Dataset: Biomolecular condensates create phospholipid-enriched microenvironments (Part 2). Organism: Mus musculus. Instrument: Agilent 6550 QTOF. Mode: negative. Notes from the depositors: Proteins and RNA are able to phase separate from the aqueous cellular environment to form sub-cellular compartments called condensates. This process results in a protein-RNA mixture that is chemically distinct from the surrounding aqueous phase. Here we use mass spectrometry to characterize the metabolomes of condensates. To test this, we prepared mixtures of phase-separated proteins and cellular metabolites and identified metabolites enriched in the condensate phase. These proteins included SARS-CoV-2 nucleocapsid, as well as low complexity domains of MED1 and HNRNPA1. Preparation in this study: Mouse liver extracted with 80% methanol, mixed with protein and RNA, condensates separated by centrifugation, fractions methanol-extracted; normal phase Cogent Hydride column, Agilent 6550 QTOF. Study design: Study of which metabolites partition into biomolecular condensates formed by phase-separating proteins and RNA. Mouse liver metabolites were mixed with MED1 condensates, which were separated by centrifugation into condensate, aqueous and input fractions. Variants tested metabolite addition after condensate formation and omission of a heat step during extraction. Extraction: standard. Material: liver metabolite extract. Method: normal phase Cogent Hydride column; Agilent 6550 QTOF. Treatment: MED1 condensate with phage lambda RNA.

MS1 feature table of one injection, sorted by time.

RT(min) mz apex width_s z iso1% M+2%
9.13 242.987 2.8e4 99 - - -
9.13 249.978 2.0e4 38 - - -
9.15 128.035 4.3e4 8 - - -
9.15 170.046 2.8e4 7 - - -
9.15 144.067 2.6e4 6 - - -
9.15 421.005 1.7e4 16 - - -
9.15 265.076 1.7e4 11 - - -
9.15 300.023 1.7e4 14 - - -
9.17 159.067 1.4e4 9 - - -
9.18 605.148 1.4e4 7 - - -
9.20 613.140 2.7e4 9 - - -
9.20 294.984 1.6e4 7 - - -
9.20 596.021 1.5e4 18 - - -
9.20 404.047 1.3e4 8 - - -
9.20 238.983 1.3e4 36 - - -
9.20 146.989 1.2e4 23 - - -
9.20 580.039 8.9e3 5 - - -
9.22 178.072 2.9e4 10 - - -
9.22 427.003 1.3e4 9 - - -
9.23 68.996 3.9e4 132 - - -
9.23 283.264 3.3e4 87 - - -
9.23 270.066 2.4e4 6 - - -
9.23 252.998 2.4e4 66 - - -
9.23 161.045 1.9e4 7 - - -
9.23 156.030 1.2e4 5 - - -
9.23 307.002 1.0e4 16 - - -
9.23 636.040 1.0e4 19 - - -
9.23 503.008 9.5e3 10 - - -
9.23 157.124 8.8e3 11 - - -
9.23 114.934 8.6e3 14 - - -
9.23 147.031 8.0e3 6 - - -
9.23 413.017 7.6e3 12 - - -
9.25 88.040 3.0e4 12 - - -
9.25 61.988 2.6e4 62 - - -
9.25 39.004 1.6e4 41 - - -
9.25 408.052 1.4e4 5 - - -
9.25 285.003 1.1e4 31 - - -
9.25 306.000 9.9e3 9 - - -
9.25 980.020 9.8e3 21 - - -
9.25 769.992 9.6e3 5 - - -
9.25 430.835 9.0e3 9 - - -
9.25 208.934 7.6e3 6 - - -
9.27 428.041 1.9e4 8 - - -
9.27 270.988 1.5e4 39 - - -
9.27 294.989 1.3e4 6 - - -
9.27 113.926 1.1e4 19 - - -
9.27 371.868 9.2e3 12 - - -
9.27 212.980 8.4e3 6 - - -
9.28 319.008 4.2e4 9 1 20 -
9.28 202.072 2.4e4 6 - - -
9.28 320.999 2.0e4 10 - - -
9.28 212.059 1.6e4 7 - - -
9.28 408.997 1.2e4 29 - - -
9.28 550.128 1.2e4 4 - - -
9.28 441.003 9.4e3 21 - - -
9.28 182.990 8.5e3 12 - - -
9.30 290.036 3.6e4 8 - - -
9.30 229.046 2.7e4 8 - - -
9.30 326.993 1.5e4 39 - - -
9.30 668.192 1.4e4 4 - - -
9.30 280.992 8.4e3 8 - - -
9.30 304.999 8.0e3 13 - - -
9.30 339.009 7.1e3 8 - - -
9.32 117.928 2.3e4 44 - - -
9.32 348.905 1.3e4 10 - - -
9.32 435.083 1.2e4 31 - - -
9.32 431.010 1.2e4 28 - - -
9.32 99.009 1.0e4 20 - - -
9.32 352.858 9.7e3 11 - - -
9.32 372.867 9.2e3 10 - - -
9.32 191.038 8.5e3 8 - - -
9.32 268.994 8.4e3 15 - - -
9.33 131.945 1.5e4 38 - - -
9.33 564.919 1.5e4 6 - - -
9.33 376.990 1.4e4 26 - - -
9.33 392.052 1.3e4 19 - - -
9.33 707.007 1.1e4 8 - - -
9.33 711.003 1.1e4 4 - - -
9.33 566.916 1.1e4 4 - - -
9.33 374.987 1.1e4 4 - - -
9.33 403.001 8.5e3 13 - - -
9.35 249.056 4.6e4 4 - - -
9.35 175.995 2.1e4 12 - - -
9.35 176.998 1.8e4 33 - - -
9.35 266.931 1.7e4 29 - - -
9.35 647.079 1.5e4 7 - - -
9.35 393.013 1.4e4 32 - - -
9.35 709.007 1.0e4 5 - - -
9.35 101.934 1.0e4 10 - - -
9.35 210.005 1.0e4 10 - - -
9.35 392.953 1.0e4 5 - - -
9.35 458.999 9.2e3 14 - - -
9.35 449.099 8.7e3 10 - - -
9.37 351.105 2.5e4 10 - - -
9.37 645.085 2.3e4 14 - - -
9.37 822.132 1.5e4 6 - - -
9.37 649.071 1.4e4 8 - - -
9.37 230.992 1.2e4 16 - - -
9.40 449.017 3.5e4 36 1 24 25
9.40 566.094 2.6e4 12 - - -
